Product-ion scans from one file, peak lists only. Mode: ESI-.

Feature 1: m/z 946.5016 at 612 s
96.9695   28.1
124.0726   5.9
152.8473   6.6
198.9191   10.8
216.9286   6.8
241.0127   7.5
281.2486   100.0
309.2810   58.8
539.4573   8.2
546.2461   8.5
728.5681   51.1
848.5250   25.1

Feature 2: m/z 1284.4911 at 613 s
96.9698   21.0
198.9181   51.5
216.9285   100.0
314.9026   14.0
1114.0922   15.2

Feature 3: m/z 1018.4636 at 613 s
78.9587   19.7
96.9696   39.5
216.9286   29.8
255.2332   100.0
272.0436   18.3
492.3358   19.8
534.2087   18.0
702.5455   29.2
822.5093   32.9
960.1796   20.4

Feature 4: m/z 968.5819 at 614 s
78.9587   23.0
96.9696   100.0
176.9359   6.1
178.0073   3.6
194.9466   8.8
281.2487   36.5
337.7778   4.6
405.9239   4.2
538.8315   4.3
576.8092   4.8
722.7830   4.2
728.5643   13.4
840.1501   4.8

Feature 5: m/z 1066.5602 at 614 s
78.9588   32.3
84.9939   3.9
96.9697   100.0
176.9361   21.9
194.9465   19.8
198.9183   10.1
216.9286   22.7
281.2493   62.9
300.8653   22.8
309.2821   7.5
318.8763   7.0
338.9559   5.0
397.2448   5.3
475.5314   5.5
540.6824   6.0
728.5632   30.0
848.5184   10.4
870.6102   8.6
943.2009   5.9
950.4732   19.7

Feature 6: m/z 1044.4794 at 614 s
78.9586   23.1
96.9698   45.2
198.9174   48.4
216.9286   74.9
246.0663   6.4
281.2487   100.0
309.2831   9.3
317.2053   6.4
464.3129   9.6
728.5612   48.6
811.7388   7.4
848.5247   65.3
905.5037   7.1

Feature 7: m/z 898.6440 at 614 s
78.9588   29.9
96.9696   100.0
223.8596   1.1

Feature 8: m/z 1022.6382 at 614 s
72.9419   4.5
75.9446   4.8
78.9587   44.9
96.9697   100.0
102.1380   4.5
176.9368   8.3
194.9473   23.4
224.0551   5.4
281.2491   25.5
728.5637   24.0

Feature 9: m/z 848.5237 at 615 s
96.9698   3.2
129.8797   2.3
210.8633   3.6
276.1437   2.5
281.2489   100.0
446.3032   4.0
464.3150   3.6
479.9014   2.3
728.5577   21.6

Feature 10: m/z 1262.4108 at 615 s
96.9697   12.6
110.0393   10.4
161.8128   9.3
216.9287   18.6
232.8522   10.5
281.2496   59.7
300.8668   62.5
318.8760   69.3
336.8876   100.0
434.8636   13.7
497.3660   10.7
702.3089   11.3
714.9531   11.4
728.5596   48.6
831.4418   11.1
950.4684   23.0
968.4773   42.9
1150.4675   14.0

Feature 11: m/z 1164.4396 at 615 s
81.0736   6.0
96.9696   25.2
152.9961   63.1
176.9362   7.8
198.9173   8.3
216.9294   14.4
253.2172   14.7
281.2486   100.0
300.8662   39.9
318.8777   39.2
336.8882   36.1
522.7188   7.1
555.7712   7.5
639.4402   7.6
671.4733   8.7
728.5648   29.6
755.4578   7.5
943.9627   6.9
950.4733   25.8
1065.0082   9.7

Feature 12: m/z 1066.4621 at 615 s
78.9587   36.4
93.1026   6.3
96.9697   67.5
176.9357   9.8
194.9466   24.3
198.9183   7.9
216.9286   30.2
281.2490   100.0
300.8661   23.9
318.8756   11.5
415.4681   5.9
464.3163   7.2
645.6337   6.7
728.5601   47.8
848.5184   22.1
950.4641   27.9
981.5728   8.2
1027.0889   6.4

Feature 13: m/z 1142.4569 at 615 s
96.9698   41.9
191.1645   6.4
198.9185   49.0
216.9285   100.0
281.2499   49.5
314.9068   13.8
411.9405   6.9
728.5634   33.9
848.5268   73.3
865.4111   7.8

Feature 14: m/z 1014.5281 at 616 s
78.9585   7.5
96.9697   14.0
142.0237   7.1
198.9184   7.7
210.1574   6.5
240.0057   7.3
283.2650   26.6
333.2801   100.0
445.2017   7.3
559.3293   7.0
796.5875   45.0
916.5566   12.5

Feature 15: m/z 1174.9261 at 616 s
88.0170   18.0
96.9181   13.8
96.9600   30.4
96.9696   100.0
129.9374   13.6
142.1507   15.6
146.0556   16.5
154.8487   17.2
286.1238   17.9
522.8098   20.8
651.2696   17.6
741.1149   17.9

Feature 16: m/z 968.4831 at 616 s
78.9588   14.1
96.9698   50.9
141.0746   6.0
176.9367   8.1
281.2485   100.0
298.0979   6.0
475.3394   6.8
728.5591   28.1

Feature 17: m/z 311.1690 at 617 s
91.3167   2.4
178.0315   0.5
183.0124   2.5
311.1692   100.0

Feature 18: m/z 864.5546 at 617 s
62.9931   8.3
202.2141   9.0
281.2485   21.9
319.2647   100.0
333.2801   36.1
448.7075   9.7
676.7010   9.1
766.5806   47.2

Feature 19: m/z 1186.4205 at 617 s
96.9696   39.5
198.9182   36.0
216.9286   97.8
281.2490   100.0
300.8664   35.1
402.8104   31.5
540.9988   31.9
728.5532   32.6
854.3084   29.0
923.0736   30.8
948.7685   31.1

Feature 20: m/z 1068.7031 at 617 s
78.9545   7.7
78.9587   58.8
96.9696   100.0
226.8166   5.5
260.7240   5.7
282.2531   7.0
585.8853   5.7
620.2063   5.0
824.7565   5.4

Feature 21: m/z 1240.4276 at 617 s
88.1211   15.4
96.9697   29.7
216.9286   100.0
260.7652   19.0
281.2480   80.3
314.9065   29.0
509.0110   20.6
582.1235   19.6
848.5226   98.2
939.6090   18.8

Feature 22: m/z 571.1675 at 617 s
78.9584   2.5
220.1970   2.0
223.1358   2.0
377.1942   2.0
436.7927   3.2
473.1896   100.0
474.1928   2.7
491.1977   4.4

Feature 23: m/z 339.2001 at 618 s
114.8545   2.0
183.0125   2.0
339.2000   100.0

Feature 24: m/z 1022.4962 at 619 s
81.0518   25.1
96.9695   33.9
176.9365   28.8
194.9466   51.7
281.2484   100.0
372.1040   22.2
432.4197   27.8
511.4525   28.3
542.7451   25.0
560.4210   27.9
728.5612   30.8

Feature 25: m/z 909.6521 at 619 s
78.9588   20.6
96.9697   100.0
132.8516   2.2
168.0434   4.2
363.9599   2.2
682.1423   2.7
797.6562   11.2
909.6545   4.4

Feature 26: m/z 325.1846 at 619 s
71.0365   0.5
136.1634   0.6
156.0202   0.6
156.0535   0.6
183.0120   3.1
231.8076   0.5
325.1846   100.0

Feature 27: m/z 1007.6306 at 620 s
78.9588   40.7
81.9769   2.1
86.0724   2.3
96.9697   100.0
113.0329   2.7
135.9693   2.5
176.9363   9.2
194.9472   5.3
306.7783   2.6
770.5399   3.0
797.6614   16.7
909.6469   20.5

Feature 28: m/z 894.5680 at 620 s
131.9603   13.5
229.2661   14.8
283.2655   48.9
333.2799   100.0
540.7673   13.8
578.7288   15.4
608.3314   14.7
631.6392   16.2
654.2029   16.3
796.5834   20.3

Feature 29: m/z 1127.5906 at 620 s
78.9586   39.0
96.9697   45.3
192.8596   3.9
198.9181   77.0
216.9286   100.0
314.9051   6.4
892.1391   4.3
1015.4344   4.7

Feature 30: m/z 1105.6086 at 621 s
78.9588   51.9
83.0977   3.3
96.9696   100.0
109.8559   3.2
137.0138   3.1
176.9364   5.0
194.9465   8.0
244.2223   3.7
797.6643   29.6
909.6509   68.9

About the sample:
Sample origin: Homo sapiens
Acquired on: Thermo Q Exactive Orbitrap
Study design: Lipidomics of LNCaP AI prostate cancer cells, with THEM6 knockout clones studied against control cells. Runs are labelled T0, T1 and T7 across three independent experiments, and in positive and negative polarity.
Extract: butanol-methanol (1:1)
Strain: LNCaP AI
Material: LNCaP AI cells
Method: negative polarity, reversed-phase C18
Sample: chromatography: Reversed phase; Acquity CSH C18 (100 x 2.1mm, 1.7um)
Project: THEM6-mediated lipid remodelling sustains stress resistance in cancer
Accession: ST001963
